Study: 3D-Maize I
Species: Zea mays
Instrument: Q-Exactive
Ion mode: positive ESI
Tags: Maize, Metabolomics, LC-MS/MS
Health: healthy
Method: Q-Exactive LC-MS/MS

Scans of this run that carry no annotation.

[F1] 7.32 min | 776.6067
MZ 144.102 INT 482; MZ 146.982 INT 138; MZ 236.149 INT 999; MZ 480.369 INT 112; MZ 496.364 INT 196; MZ 498.378 INT 151; MZ 504.332 INT 229; MZ 522.343 INT 276; MZ 758.593 INT 573; MZ 759.596 INT 379

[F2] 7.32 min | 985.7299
MZ 95.087 INT 93; MZ 105.072 INT 44; MZ 121.066 INT 52; MZ 335.226 INT 56; MZ 353.238 INT 42; MZ 409.264 INT 39; MZ 673.516 INT 37; MZ 703.488 INT 150; MZ 949.730 INT 33; MZ 985.729 INT 999

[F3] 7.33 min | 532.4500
MZ 81.071 INT 8; MZ 96.082 INT 6; MZ 108.082 INT 12; MZ 121.066 INT 16; MZ 150.999 INT 7; MZ 166.137 INT 7; MZ 216.142 INT 32; MZ 227.870 INT 7; MZ 228.139 INT 48; MZ 532.452 INT 999

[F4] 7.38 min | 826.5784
MZ 266.112 INT 158; MZ 441.261 INT 220; MZ 457.256 INT 999; MZ 458.260 INT 344; MZ 485.251 INT 353; MZ 486.254 INT 105; MZ 544.324 INT 515; MZ 545.328 INT 241; MZ 739.511 INT 74; MZ 826.580 INT 183

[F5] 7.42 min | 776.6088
MZ 144.102 INT 320; MZ 146.982 INT 98; MZ 236.149 INT 999; MZ 480.369 INT 109; MZ 496.363 INT 182; MZ 498.378 INT 184; MZ 504.332 INT 126; MZ 522.343 INT 207; MZ 758.593 INT 553; MZ 759.596 INT 362

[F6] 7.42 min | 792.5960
MZ 86.098 INT 11; MZ 144.102 INT 13; MZ 146.984 INT 22; MZ 184.074 INT 38; MZ 236.149 INT 35; MZ 376.325 INT 10; MZ 482.310 INT 35; MZ 483.321 INT 12; MZ 704.528 INT 9; MZ 792.596 INT 999

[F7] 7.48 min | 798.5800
MZ 184.073 INT 120; MZ 431.278 INT 119; MZ 457.256 INT 296; MZ 544.325 INT 184; MZ 695.524 INT 129; MZ 711.516 INT 999; MZ 712.519 INT 528; MZ 731.457 INT 163; MZ 739.512 INT 116; MZ 798.584 INT 429

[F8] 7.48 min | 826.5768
MZ 266.112 INT 148; MZ 441.261 INT 210; MZ 442.272 INT 83; MZ 457.256 INT 999; MZ 458.259 INT 323; MZ 485.251 INT 314; MZ 486.254 INT 141; MZ 544.325 INT 641; MZ 545.328 INT 265; MZ 826.580 INT 206

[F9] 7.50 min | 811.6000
MZ 81.071 INT 117; MZ 95.087 INT 113; MZ 105.071 INT 109; MZ 109.103 INT 129; MZ 126.104 INT 120; MZ 184.073 INT 719; MZ 529.361 INT 153; MZ 639.510 INT 135; MZ 725.512 INT 120; MZ 811.606 INT 999

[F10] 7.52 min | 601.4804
MZ 81.071 INT 8; MZ 95.087 INT 8; MZ 224.095 INT 6; MZ 317.175 INT 8; MZ 317.208 INT 144; MZ 318.212 INT 31; MZ 601.480 INT 999

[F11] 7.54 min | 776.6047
MZ 144.102 INT 334; MZ 146.982 INT 126; MZ 236.149 INT 999; MZ 480.368 INT 108; MZ 496.363 INT 171; MZ 498.379 INT 201; MZ 504.332 INT 149; MZ 522.343 INT 224; MZ 758.593 INT 696; MZ 759.596 INT 424

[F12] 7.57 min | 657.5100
MZ 81.071 INT 28; MZ 102.069 INT 25; MZ 315.195 INT 28; MZ 317.208 INT 146; MZ 318.217 INT 23; MZ 319.225 INT 91; MZ 339.295 INT 64; MZ 373.239 INT 45; MZ 375.258 INT 28; MZ 657.506 INT 999
